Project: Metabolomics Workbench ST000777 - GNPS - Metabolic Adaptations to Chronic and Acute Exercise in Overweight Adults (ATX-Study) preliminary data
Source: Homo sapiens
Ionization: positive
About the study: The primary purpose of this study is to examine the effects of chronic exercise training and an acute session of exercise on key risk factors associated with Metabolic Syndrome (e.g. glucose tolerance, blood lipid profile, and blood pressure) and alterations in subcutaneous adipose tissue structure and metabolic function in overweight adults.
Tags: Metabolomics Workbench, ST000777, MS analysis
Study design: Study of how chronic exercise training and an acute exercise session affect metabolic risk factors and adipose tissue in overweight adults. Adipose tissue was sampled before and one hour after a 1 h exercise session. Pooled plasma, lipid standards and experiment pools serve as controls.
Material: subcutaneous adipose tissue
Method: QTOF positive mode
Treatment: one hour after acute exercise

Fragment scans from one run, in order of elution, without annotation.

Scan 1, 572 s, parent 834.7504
major: m/z 88.114 575.503 603.534 834.748
minor: m/z 549.488 577.518

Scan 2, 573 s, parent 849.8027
major: m/z 102.129
minor: m/z 103.132

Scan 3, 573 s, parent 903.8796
major: m/z 603.533 604.499 885.787 886.756 903.877
minor: m/z 102.129 575.501 576.498 590.485 590.525 591.525 592.536 601.517 604.532 605.530 606.516 615.492 616.495 618.528 629.514 629.544 630.515 821.670 868.740

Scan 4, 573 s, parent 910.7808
major: m/z 599.499 601.517 893.718
minor: m/z 88.113 611.464 613.477 875.711

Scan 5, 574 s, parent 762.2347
major: m/z 184.073 463.380 465.392 467.396 489.402 517.396 551.499 577.519 579.530
minor: m/z 481.430 523.471 573.485 579.548

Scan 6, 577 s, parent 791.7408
major: m/z 491.409 492.412 493.424 494.426 496.442 517.424 518.427 519.439 520.442 546.459 548.474 573.486 574.489 575.502 576.504 602.521 774.666
minor: m/z 261.221 263.237 495.440 522.459 545.455 547.471 601.518 603.534 604.536 756.655

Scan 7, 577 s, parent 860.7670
major: m/z 88.114 549.487 860.762
minor: m/z 573.487 575.501 577.518 601.517 603.535 843.702

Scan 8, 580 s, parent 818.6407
major: m/z 518.427 519.436 520.443 521.446 522.458 523.461 547.463 600.505 601.509 603.523 801.685
minor: m/z 263.235 517.424 544.441 545.451 546.459 572.475 573.481 574.489 575.493 599.500 602.521 783.674 800.682

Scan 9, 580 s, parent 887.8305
major: m/z 88.114 575.500 576.503
minor: m/z 89.116 600.506 601.519 602.522 870.718

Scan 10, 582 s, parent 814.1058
major: m/z 88.114 89.114 184.072 516.508 554.523 575.505 740.678 796.734
minor: m/z 553.506

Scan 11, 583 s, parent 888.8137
major: m/z 88.114 575.503 576.506 577.512 589.480 591.496 615.495 871.729
minor: m/z 102.129 491.370 578.520 579.526 601.515 603.531 617.513 771.645 853.722

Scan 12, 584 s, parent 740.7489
major: m/z 467.407 495.439 523.470 551.502
minor: m/z 439.378

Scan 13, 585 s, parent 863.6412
major: m/z 88.113 604.534 863.643
minor: m/z 89.117 575.502 576.505 577.511 578.512 603.531 846.709 846.732 848.674

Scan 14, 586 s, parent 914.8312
major: m/z 88.114 601.511 602.520 603.527 615.495 617.513 897.745
minor: m/z 102.129 339.292 491.370 573.487 575.499 577.515 604.536 605.539 614.491 617.392 658.578 669.440 797.666 879.707 879.737

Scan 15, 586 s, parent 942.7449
major: m/z 942.741
minor: m/z 337.281 573.487 575.499 595.463 597.485 599.503 601.515 603.538 615.495 617.508 621.477 621.500 623.503 627.526 629.548 631.563 643.402 643.519 645.425 669.546 671.429 853.729 870.760 906.703 907.767 925.728 925.784

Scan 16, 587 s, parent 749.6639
major: m/z 467.406 493.427 495.435 521.449 549.483 749.662
minor: m/z 183.176 492.418 493.399 523.442 523.488 549.458 549.514 551.478 551.506 562.521 577.508 577.529

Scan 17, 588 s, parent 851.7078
major: m/z 851.706
minor: m/z 102.129 103.131 259.206 523.464 571.470 573.482 575.493 578.528 595.465 597.488 833.700

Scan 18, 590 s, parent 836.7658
major: m/z 88.113 836.762
minor: m/z 496.445 520.443 549.484 551.505 577.516 579.534 605.550 819.695

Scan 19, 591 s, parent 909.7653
major: m/z 824.678 909.757
minor: m/z 59.065 576.502 579.514 588.493 589.503 592.543 594.531 595.486 596.514 597.486 599.500 600.499 601.534 603.516 604.525 607.527 608.519 609.533 610.539 612.509 614.522 620.522 621.537 635.545 636.545 877.726

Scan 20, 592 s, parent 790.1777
major: m/z 184.071 252.268 490.482 493.427 495.430 519.438 545.475 573.482 575.496 604.527 605.531 605.558
minor: m/z 85.099 523.470

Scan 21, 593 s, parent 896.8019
major: m/z 597.486 599.501 601.515 879.739
minor: m/z 574.491 575.494 598.490 600.506 861.725

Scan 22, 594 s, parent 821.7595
major: m/z 521.451 522.456 523.463 524.469 547.464 548.472 549.482 550.487 575.495 576.502 603.527 604.531 804.702
minor: m/z 519.438 520.440 525.477 526.477 546.459 574.486 577.511 578.517 602.520 605.538

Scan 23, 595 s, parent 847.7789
major: m/z 547.465 548.472 549.477 550.482 574.487 575.493 576.498 600.504 601.509 602.513 830.719
minor: m/z 545.456 546.456 551.491 552.495 572.470 573.481 599.501 603.523 604.527 812.704 829.714

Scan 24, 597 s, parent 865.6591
major: m/z 88.113 865.669
minor: m/z 89.116 197.078 577.516 578.520 848.730

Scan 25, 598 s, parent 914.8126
major: m/z 88.114 603.531 914.807
minor: m/z 601.520 615.491 897.755

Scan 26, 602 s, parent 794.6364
major: m/z 495.439 521.455 523.471 549.486 577.517
minor: m/z 493.425 551.504 605.549

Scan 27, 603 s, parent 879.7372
major: m/z 879.737
minor: m/z 102.129 103.133 337.276 523.454 525.468 541.455 575.512 597.473 597.496 599.494 613.480 615.518 861.726

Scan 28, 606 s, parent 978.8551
major: m/z 978.850
minor: m/z 74.098 100.112 574.484 575.511 577.517 661.577 661.600 661.622 687.629 878.713 878.740 918.664 961.661 961.868

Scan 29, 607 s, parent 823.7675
major: m/z 523.468 524.472 525.477 526.478 548.473 549.479 550.485 577.511 578.514
minor: m/z 521.450 522.458 547.477 551.495 552.504 576.501 579.523 580.530 604.535 605.544 606.549 806.714

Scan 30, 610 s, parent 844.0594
major: m/z 547.472 561.493
minor: m/z 573.485 599.499

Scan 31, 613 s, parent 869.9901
major: m/z 88.113 89.120 572.571 599.498 601.520
minor: m/z 262.247 327.292 591.556 613.630

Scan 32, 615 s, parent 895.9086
major: m/z 88.114 89.117
minor: m/z 116.145

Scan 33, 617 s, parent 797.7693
major: m/z 523.469 524.472 551.500 552.502
minor: m/z 495.438 496.445 580.537

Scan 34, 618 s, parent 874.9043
major: m/z 575.500 577.515 601.515 603.530 857.755
minor: m/z 263.237 265.253

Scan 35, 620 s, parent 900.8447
major: m/z 601.515 603.530 883.770

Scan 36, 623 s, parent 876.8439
major: m/z 575.501 576.505 577.510 578.520 579.523 601.517 602.520 603.524 859.762
minor: m/z 604.535 605.539

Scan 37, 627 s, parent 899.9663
major: m/z 578.521 599.502 600.506 601.517 602.520 603.532 882.760 883.772
minor: m/z 339.290 551.501 552.503 577.518 604.538 605.544 625.516 626.521 864.759

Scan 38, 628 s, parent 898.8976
major: m/z 599.501 601.518 881.752
minor: m/z 575.496 577.520 603.534 625.520 863.742

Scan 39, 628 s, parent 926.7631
major: m/z 577.518 599.503 601.518 603.534 627.533 629.549 653.549 909.788
minor: m/z 289.253 339.289 625.517 631.564 891.778

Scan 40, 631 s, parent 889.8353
major: m/z 589.516 590.521 591.535 592.535 601.517 602.519 604.536
minor: m/z 575.503 576.504 588.501 603.532 615.531 616.536 618.552 872.779

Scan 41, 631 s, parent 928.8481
major: m/z 601.515 603.530 629.545 631.564 911.797
minor: m/z 577.512 578.523 579.522 604.532 605.543 606.538 607.554 627.536 628.538 654.544 655.557

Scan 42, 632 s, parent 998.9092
major: m/z 998.910
minor: m/z 88.112 102.129 114.086 139.121 981.717

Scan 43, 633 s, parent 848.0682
major: m/z 547.491 548.463 550.508 576.512
minor: m/z 562.512

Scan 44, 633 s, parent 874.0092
major: m/z 573.470 574.479 575.493 575.515 576.498 576.521 599.500 600.488 600.510 602.516 603.534 856.729 856.758
minor: m/z 135.113 317.240 573.509 575.464 577.509 578.505 578.537 590.520 601.524 602.538 603.521 856.708 856.791

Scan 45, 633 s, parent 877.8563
major: m/z 577.516 578.519 603.531 604.535
minor: m/z 265.253 575.501 576.505 579.532 580.535 606.549 860.776

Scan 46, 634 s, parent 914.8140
major: m/z 615.526 914.812
minor: m/z 263.236 587.514 589.514 591.517 591.528 591.539 599.512 601.513 603.531 613.521 617.545 619.552 627.527 629.562 631.563 641.554 896.878 897.787

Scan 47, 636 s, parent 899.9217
major: m/z 577.518 599.500 600.503 601.518 602.520 603.532 882.757
minor: m/z 339.290 575.498 578.519 579.538 604.531 864.760 881.810

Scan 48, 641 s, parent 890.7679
major: m/z 577.517 589.517 591.531 603.531 617.547
minor: m/z 575.500 593.546 605.547 873.787

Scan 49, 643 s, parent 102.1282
major: m/z 60.085 102.130
minor: m/z 58.069 60.047 74.099

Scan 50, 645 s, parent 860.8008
major: m/z 561.521 563.539 587.537 589.551 843.781 860.801
minor: m/z 573.488 575.503 601.520 603.531

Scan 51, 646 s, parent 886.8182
major: m/z 587.537 589.552 869.790 886.810
minor: m/z 599.499 601.517 603.529
